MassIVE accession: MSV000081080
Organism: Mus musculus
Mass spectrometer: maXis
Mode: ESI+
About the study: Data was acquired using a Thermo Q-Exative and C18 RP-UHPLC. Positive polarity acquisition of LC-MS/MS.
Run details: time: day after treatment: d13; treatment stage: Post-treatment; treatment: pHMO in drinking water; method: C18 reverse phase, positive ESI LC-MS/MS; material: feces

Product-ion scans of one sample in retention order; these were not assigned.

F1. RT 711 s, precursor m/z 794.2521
major [33-100%]:
794.249
moderate [8-33%]:
744.882, 745.215, 745.558, 745.887, 746.222, 746.541
minor [0-8%]:
117.096, 223.818, 295.969, 302.223, 321.213, 326.220, 361.238, 376.282, 395.291, 400.778, 417.099, 423.294, 424.794, 431.811, 453.312, 511.361, 525.889, 612.447, 634.953, 685.453, 706.995, 707.619, 745.615, 746.595, 756.217, 768.561, 788.279, 791.850, 792.079

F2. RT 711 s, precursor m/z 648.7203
major [33-100%]:
648.716
moderate [8-33%]:
133.090, 137.115, 219.148, 262.885, 313.203, 321.159, 327.251, 330.222, 366.757, 373.215, 373.249, 378.198, 378.267, 388.763, 407.280, 424.796, 446.798, 449.310, 464.981, 474.335, 482.326, 496.868, 510.372, 519.865, 577.892, 598.464, 645.203

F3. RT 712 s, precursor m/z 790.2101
major [33-100%]:
744.882, 745.220, 745.551
moderate [8-33%]:
375.262, 429.313, 453.309, 744.810, 745.879, 746.223, 746.883
minor [0-8%]:
245.182, 306.207, 357.252, 378.190, 386.266, 395.269, 402.276, 416.896, 424.792, 431.790, 438.808, 466.819, 482.341, 510.336, 524.809, 540.886, 569.426, 569.911, 575.428, 656.473, 662.968, 679.506, 740.528, 745.698, 778.819, 787.889

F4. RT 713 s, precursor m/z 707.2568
major [33-100%]:
562.402, 707.258
moderate [8-33%]:
151.091, 173.101, 327.320, 367.229, 417.261, 424.292, 437.222, 440.283, 449.299, 471.075, 474.997, 475.842, 479.339, 482.338, 484.196, 489.820, 497.359, 504.398, 546.375, 547.375, 569.895, 579.402, 605.927, 626.490, 670.725, 670.947, 670.980, 684.390, 689.752, 703.315, 703.652, 704.033, 704.518, 705.304

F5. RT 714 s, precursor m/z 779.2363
major [33-100%]:
779.236
moderate [8-33%]:
87.049, 101.100, 175.141, 179.123, 228.970, 278.153, 279.035, 351.242, 373.260, 380.264, 393.267, 447.316, 467.874, 473.170, 489.349, 499.218, 518.361, 526.385, 536.329, 547.384, 567.391, 613.432, 632.940, 735.864, 737.002, 737.540, 739.271, 754.489, 759.549, 759.882, 759.896, 760.567, 760.907, 769.944, 774.208

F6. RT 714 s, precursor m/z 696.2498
major [33-100%]:
696.250
moderate [8-33%]:
90.981, 117.093, 176.153, 186.132, 190.909, 233.122, 233.182, 259.188, 324.918, 373.253, 401.255, 408.287, 417.789, 422.308, 439.299, 439.799, 445.311, 453.318, 461.305, 474.338, 504.023, 510.357, 511.360, 511.859, 523.688, 531.386, 549.376, 569.925, 604.415, 648.469, 657.480, 671.475, 674.007, 680.753, 693.735

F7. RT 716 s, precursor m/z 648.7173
major [33-100%]:
648.715
moderate [8-33%]:
89.062, 163.005, 403.265, 461.310, 469.322, 525.865, 562.384
minor [0-8%]:
104.997, 180.109, 315.202, 316.198, 321.220, 343.234, 360.739, 373.253, 402.272, 424.293, 439.282, 453.316, 465.337, 484.349, 496.571, 502.360, 519.344, 547.887, 584.410, 598.424, 601.355

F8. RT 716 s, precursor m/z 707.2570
major [33-100%]:
707.251
moderate [8-33%]:
108.090, 133.098, 163.010, 173.111, 322.854, 325.235, 359.236, 390.242, 397.934, 411.289, 411.947, 417.790, 437.301, 473.193, 476.836, 490.326, 513.701, 519.380, 519.831, 520.361, 533.855, 539.876, 541.873, 570.406, 591.424, 642.983, 643.953, 658.476, 670.461, 704.248, 705.504

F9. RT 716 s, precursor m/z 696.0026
major [33-100%]:
695.996
moderate [8-33%]:
150.105, 163.007, 187.127, 226.959, 255.078, 339.890, 355.003, 357.270, 374.256, 412.265, 435.951, 435.980, 446.307, 452.297, 460.307, 468.344, 512.359, 518.565, 540.878, 569.401, 648.692, 658.011, 659.726, 660.005, 660.218, 677.931, 681.257, 681.964, 692.240, 692.674, 693.237, 693.753

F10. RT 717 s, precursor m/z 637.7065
major [33-100%]:
637.711
moderate [8-33%]:
158.975, 163.010, 179.123, 213.025, 215.149, 227.981, 266.131, 321.223, 341.221, 381.261, 410.278, 416.665, 417.282, 424.282, 437.204, 455.653, 461.297, 463.315, 483.354, 484.008, 489.360, 495.328, 496.876, 497.829, 518.981, 525.870, 562.388, 583.405, 583.438, 605.937

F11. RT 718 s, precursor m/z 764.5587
major [33-100%]:
744.880, 745.216, 745.548, 764.560
moderate [8-33%]:
409.783, 679.492, 745.888, 746.214, 762.561
minor [0-8%]:
107.972, 117.093, 126.967, 137.119, 293.712, 313.215, 380.258, 390.273, 408.776, 447.319, 467.831, 468.843, 489.178, 496.351, 524.867, 583.426, 611.450, 641.476, 707.253, 707.291, 720.543, 728.597, 731.014, 732.514, 738.626, 742.654, 744.442

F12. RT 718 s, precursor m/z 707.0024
major [33-100%]:
90.981, 383.255, 707.006
moderate [8-33%]:
174.101, 375.257, 390.387, 418.269, 422.296, 438.308, 444.317, 445.659, 453.855, 467.359, 478.317, 489.340, 495.012, 504.350, 513.336, 548.390, 584.428, 648.489, 669.818, 673.971, 692.041
